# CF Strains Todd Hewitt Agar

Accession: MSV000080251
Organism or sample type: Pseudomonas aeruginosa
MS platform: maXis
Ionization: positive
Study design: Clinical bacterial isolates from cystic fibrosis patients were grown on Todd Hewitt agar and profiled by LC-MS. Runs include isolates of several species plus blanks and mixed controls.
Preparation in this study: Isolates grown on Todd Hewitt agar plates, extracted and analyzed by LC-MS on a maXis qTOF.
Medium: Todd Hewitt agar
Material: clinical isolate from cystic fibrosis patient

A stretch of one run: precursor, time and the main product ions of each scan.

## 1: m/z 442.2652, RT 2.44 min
104.0516(117)  116.0355(103)  121.0873(107)  133.0631(200)  134.0980(114)  140.0707(203)  141.0693(104)  150.1770(109)  155.1173(185)  157.0931(116)  184.1074(228)  185.0906(172)  185.1642(111)  197.1280(109)  200.1355(152)  213.1216(390)  215.1366(284)  230.1144(999)  231.1198(112)  234.1074(124)  244.1300(117)  405.0981(107)

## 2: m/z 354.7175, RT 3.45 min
98.0592(231)  110.0691(234)  116.0700(498)  169.1324(999)  171.1132(355)  175.0974(314)  195.1125(251)  197.1271(968)  199.1086(314)  200.1138(242)  206.0996(281)  212.1410(195)  213.1230(732)  214.1235(238)  251.1246(368)  261.1360(200)  280.1655(213)  296.1960(177)  298.1755(983)  299.1786(177)  314.1376(245)  314.1772(189)

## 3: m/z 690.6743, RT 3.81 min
195.1099(135)  226.1208(131)  230.1185(131)  234.1031(123)  244.1283(253)  269.1082(163)  326.2097(192)  331.1566(215)  341.1812(172)  428.2084(999)  429.2162(188)  430.2194(125)  440.2586(135)  485.2347(139)  526.2674(188)  527.2739(127)  574.2405(128)  596.2876(125)  660.3448(124)  682.8500(131)  687.3741(165)  688.3754(130)

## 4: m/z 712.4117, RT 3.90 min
86.0940(59)  102.0554(53)  170.0930(61)  182.1001(71)  183.1265(87)  192.1582(52)  229.1531(185)  232.0954(52)  267.1373(54)  316.1324(52)  320.1708(71)  341.1790(76)  360.1914(71)  392.1835(55)  498.6857(53)  516.2485(54)  582.2975(68)  599.3343(55)  600.3231(57)  607.3329(53)  701.0049(54)  712.4114(999)

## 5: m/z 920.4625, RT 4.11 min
185.1306(140)  195.1100(120)  213.1225(166)  227.0988(173)  234.1350(106)  279.1314(173)  344.1808(999)  345.1847(269)  471.2256(123)  493.2338(148)  523.2370(128)  541.2711(106)  577.2827(106)  588.3016(844)  589.3093(200)  660.3389(122)  758.4011(106)  760.4152(182)  782.4080(108)  866.4351(147)  884.4362(255)  920.4633(146)

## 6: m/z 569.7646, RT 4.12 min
169.1308(151)  197.1304(331)  217.1338(266)  229.1142(205)  229.1536(317)  230.1132(350)  230.1461(205)  245.1360(166)  279.1736(190)  360.1939(220)  376.2252(171)  441.2192(187)  473.2751(999)  474.2788(237)  513.2401(165)  525.2609(373)  525.7605(514)  526.7628(139)  561.2479(657)  561.7536(215)  562.2689(142)  569.7688(666)

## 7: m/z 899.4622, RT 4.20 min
214.1694(152)  215.1451(144)  229.1517(125)  263.1432(175)  398.1074(140)  429.2758(129)  440.2568(132)  480.2720(117)  546.1324(121)  554.3442(177)  591.2596(142)  698.3831(557)  699.3920(185)  790.4070(183)  849.4697(148)  851.4316(195)  855.4363(333)  856.4276(164)  895.4603(152)  896.5349(243)  897.5259(152)  899.4622(999)

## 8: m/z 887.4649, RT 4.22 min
229.1277(115)  255.1046(103)  270.1641(103)  271.1584(112)  272.1970(113)  296.2345(137)  337.2139(229)  362.2000(124)  367.2133(156)  395.2600(115)  400.1878(112)  401.2026(115)  480.2820(347)  481.2863(120)  489.1778(110)  490.2732(110)  741.9935(117)  791.3926(139)  791.4451(130)  849.4130(132)  850.4025(169)  887.4604(999)

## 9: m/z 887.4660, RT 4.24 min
147.0824(97)  207.0810(133)  215.1888(106)  227.1133(111)  231.1636(101)  250.2480(100)  323.1840(114)  337.2225(173)  338.2328(105)  360.1877(168)  365.2191(106)  383.2319(108)  391.1922(101)  439.2801(98)  480.2818(163)  480.3302(100)  562.2736(97)  563.2960(100)  707.2562(101)  713.5561(100)  772.3828(108)  887.4641(999)

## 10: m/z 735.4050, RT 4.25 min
116.0718(214)  136.0758(424)  211.1417(194)  213.1610(253)  217.1353(369)  227.1792(155)  245.1290(999)  246.1283(332)  263.1412(206)  264.1469(150)  289.0188(155)  360.1880(943)  360.2576(181)  361.1957(282)  376.2207(167)  380.1989(157)  409.1919(187)  473.2771(161)  523.2544(682)  524.2574(155)  525.2626(239)  526.2791(167)

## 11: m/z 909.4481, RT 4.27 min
116.0742(242)  123.0907(226)  143.1169(289)  159.0327(277)  200.8719(226)  219.1170(254)  229.1550(246)  244.1315(234)  284.1291(226)  341.1492(222)  344.2124(265)  425.1994(222)  477.1661(258)  494.2033(230)  560.7792(254)  626.2961(254)  661.3034(222)  731.1175(226)  789.1600(246)  847.6011(281)  907.5546(238)  909.4487(999)

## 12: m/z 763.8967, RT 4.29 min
230.1179(244)  230.1730(113)  244.1292(999)  245.1299(256)  318.6751(122)  326.2009(149)  360.1920(193)  361.1904(133)  383.2296(117)  394.2844(115)  398.2574(156)  464.2206(195)  471.7444(120)  507.2631(120)  511.2985(118)  517.2604(118)  529.2196(115)  595.3115(117)  596.7529(129)  600.6685(131)  602.2969(118)  618.3195(110)

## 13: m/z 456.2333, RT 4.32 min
111.1144(129)  129.1152(87)  136.0748(999)  217.1299(138)  229.1523(130)  235.1448(284)  242.9557(88)  245.1296(161)  273.1160(100)  286.1711(138)  290.1652(88)  295.1610(121)  313.1173(90)  363.1597(97)  368.0021(100)  377.1188(91)  384.2261(90)  388.6950(93)  410.1914(169)  413.2678(101)  421.1834(93)  430.1775(96)

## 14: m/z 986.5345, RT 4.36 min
233.1505(141)  259.1370(141)  326.2036(144)  337.2243(169)  338.2326(135)  360.1905(217)  366.2186(171)  405.1544(132)  474.2696(155)  480.2853(614)  481.2878(240)  627.3389(196)  627.3739(139)  668.3099(153)  706.6426(150)  724.4041(429)  725.4086(178)  729.8278(132)  745.0402(146)  803.7688(166)  871.4670(162)  986.5343(999)

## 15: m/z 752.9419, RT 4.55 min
170.1326(123)  195.1210(147)  229.1614(229)  242.1570(142)  243.1386(123)  251.0694(164)  287.1394(169)  338.1414(188)  353.1643(152)  360.1933(999)  361.1098(125)  361.1953(330)  433.0443(130)  442.0134(154)  494.2034(135)  497.1289(176)  546.1972(164)  609.3483(149)  619.1631(140)  635.3534(190)  639.5392(147)  653.9727(147)

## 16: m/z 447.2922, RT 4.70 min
116.0720(83)  121.0240(114)  121.0722(110)  175.1133(90)  186.8739(86)  195.1126(82)  200.1400(80)  201.9807(93)  206.0638(93)  216.0060(83)  216.1229(97)  222.8909(80)  223.0512(108)  239.1564(107)  257.9480(88)  260.9676(80)  271.1520(86)  296.9640(99)  302.9716(86)  320.8937(93)  445.5058(93)  447.2945(999)

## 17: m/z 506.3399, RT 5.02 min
149.0272(458)  209.0453(408)  221.0341(516)  237.1380(599)  239.0551(525)  240.0027(466)  253.1465(525)  261.0898(408)  270.0896(599)  294.1106(599)  295.1957(491)  295.2538(458)  301.1341(458)  315.9243(483)  322.9163(450)  356.9967(566)  362.8840(549)  375.2649(508)  383.6642(525)  413.2682(425)  490.8199(425)  506.3394(999)

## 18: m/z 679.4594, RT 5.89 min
131.0040(145)  176.1379(123)  181.0900(136)  183.1100(108)  262.9525(110)  292.2210(132)  293.0711(123)  310.1415(110)  350.9520(125)  356.1702(134)  397.7339(169)  399.2895(143)  400.9278(116)  404.0106(138)  413.3581(108)  511.0624(130)  513.9066(119)  528.9726(130)  542.9214(134)  590.9396(123)  663.3133(125)  679.4605(999)

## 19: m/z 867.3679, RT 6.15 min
136.0641(13)  323.1584(13)  349.1851(16)  388.3343(13)  403.4416(14)  405.0618(15)  407.9838(16)  417.3809(14)  431.0766(12)  437.1940(34)  438.1914(20)  453.1657(999)  453.2409(18)  453.7155(14)  454.1703(287)  455.1644(141)  456.1591(17)  456.2221(13)  456.7913(13)  584.3900(13)  788.1873(12)  831.3458(16)

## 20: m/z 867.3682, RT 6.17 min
151.0062(23)  207.8938(21)  304.2217(19)  338.3199(19)  343.3404(22)  344.7083(20)  352.1333(22)  373.6559(31)  437.1942(25)  437.2857(31)  438.1949(20)  451.8337(20)  452.3832(24)  453.0685(21)  453.1651(999)  453.8601(25)  454.1676(235)  454.2430(19)  455.1695(144)  456.1746(35)  574.1130(21)  639.1459(26)

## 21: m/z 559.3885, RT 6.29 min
74.9596(115)  115.0911(98)  133.0849(97)  133.1308(95)  160.0697(93)  250.9655(90)  270.1853(358)  272.2012(999)  273.2044(348)  288.1945(814)  289.1979(503)  296.9331(113)  310.1174(98)  346.1611(93)  361.2609(95)  370.9905(112)  394.9561(90)  406.1756(98)  411.1749(113)  422.1225(92)  435.1856(107)  467.1062(88)

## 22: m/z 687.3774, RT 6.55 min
317.1429(70)  328.3328(33)  335.1550(167)  336.1552(74)  337.1516(32)  353.1596(236)  354.1597(53)  354.2374(34)  358.1731(32)  367.2213(34)  389.6763(37)  409.0704(32)  409.1891(999)  410.1900(255)  410.2556(41)  411.1908(66)  413.2613(44)  501.1350(35)  539.2868(40)  595.3358(58)  596.3434(41)  685.4294(40)

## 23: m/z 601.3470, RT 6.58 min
80.9900(94)  149.0585(116)  160.0671(110)  174.9580(100)  208.9933(114)  244.9023(88)  246.9755(116)  269.0870(90)  298.2120(120)  320.0430(102)  320.2069(106)  323.1584(999)  323.2085(102)  325.1918(102)  335.1466(100)  341.1747(88)  409.2018(130)  410.1353(86)  411.9772(98)  433.1350(106)  453.0733(86)  590.1766(86)

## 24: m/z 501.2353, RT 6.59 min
111.0851(120)  120.0571(106)  133.0940(116)  156.1055(112)  190.0476(114)  208.0947(138)  223.0600(121)  244.1220(133)  260.9963(123)  301.1711(112)  307.9156(108)  317.1418(387)  322.1304(99)  326.1065(103)  335.1521(999)  336.1544(161)  339.2057(106)  353.1625(304)  355.1955(101)  370.0530(116)  409.1891(818)  410.1938(269)

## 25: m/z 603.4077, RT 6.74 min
125.1039(100)  144.0032(128)  187.1487(155)  209.0828(110)  211.2269(136)  227.1346(132)  246.9822(104)  263.1238(161)  301.1346(118)  317.2120(130)  337.9847(104)  351.1466(104)  363.1304(110)  371.1672(122)  382.1473(110)  382.8394(142)  424.9788(114)  529.3032(98)  533.2667(155)  542.1495(110)  562.3960(116)  603.4025(999)

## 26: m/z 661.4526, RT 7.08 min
120.0814(128)  123.0072(166)  161.0172(124)  177.0551(136)  220.1487(124)  342.2009(155)  361.2579(131)  369.3699(185)  377.1548(114)  419.3018(107)  456.3768(121)  459.1627(124)  466.0723(157)  473.7514(126)  495.2639(257)  495.3156(152)  551.3286(152)  568.1389(140)  596.1479(126)  607.3834(114)  608.3911(185)  661.4457(999)

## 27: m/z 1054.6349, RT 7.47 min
178.1252(97)  263.1175(145)  329.1332(99)  379.1691(104)  385.2234(111)  395.2647(78)  433.2516(92)  467.2055(90)  490.8421(85)  493.2630(92)  505.2737(92)  527.3183(127)  528.3192(115)  549.3022(999)  550.3054(405)  550.3918(83)  551.3045(87)  553.2923(78)  785.1397(149)  874.4929(85)  889.2513(90)  911.3745(83)

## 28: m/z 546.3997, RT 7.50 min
104.9924(110)  125.1572(84)  171.1117(87)  181.1092(64)  202.1646(87)  207.1069(79)  215.1047(160)  291.9736(68)  311.0671(69)  330.9642(81)  344.8792(92)  360.8874(79)  369.2778(86)  371.1439(64)  373.3113(81)  379.1698(999)  380.1740(86)  387.2276(65)  395.1462(64)  404.9350(75)  433.2020(73)  544.3409(65)

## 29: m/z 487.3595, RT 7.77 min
107.9687(140)  151.0775(173)  162.9955(159)  165.0118(135)  187.1456(195)  193.0936(159)  194.1254(145)  205.1631(189)  211.0995(140)  229.1340(145)  230.1100(135)  233.0899(135)  234.1534(156)  263.9370(135)  274.1556(159)  302.8370(176)  375.1877(145)  376.2512(170)  434.2573(156)  436.4307(140)  437.3864(154)  487.3591(999)

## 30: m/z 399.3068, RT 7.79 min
98.9823(84)  149.0223(94)  172.9445(127)  176.0590(108)  205.0634(104)  210.0466(70)  213.0188(106)  215.0080(84)  251.1104(121)  257.1601(115)  264.0500(106)  264.8679(86)  282.0053(119)  283.2586(117)  302.1352(90)  302.9478(65)  312.1793(88)  316.2281(80)  329.2014(98)  352.3467(84)  397.2469(102)  399.3033(999)
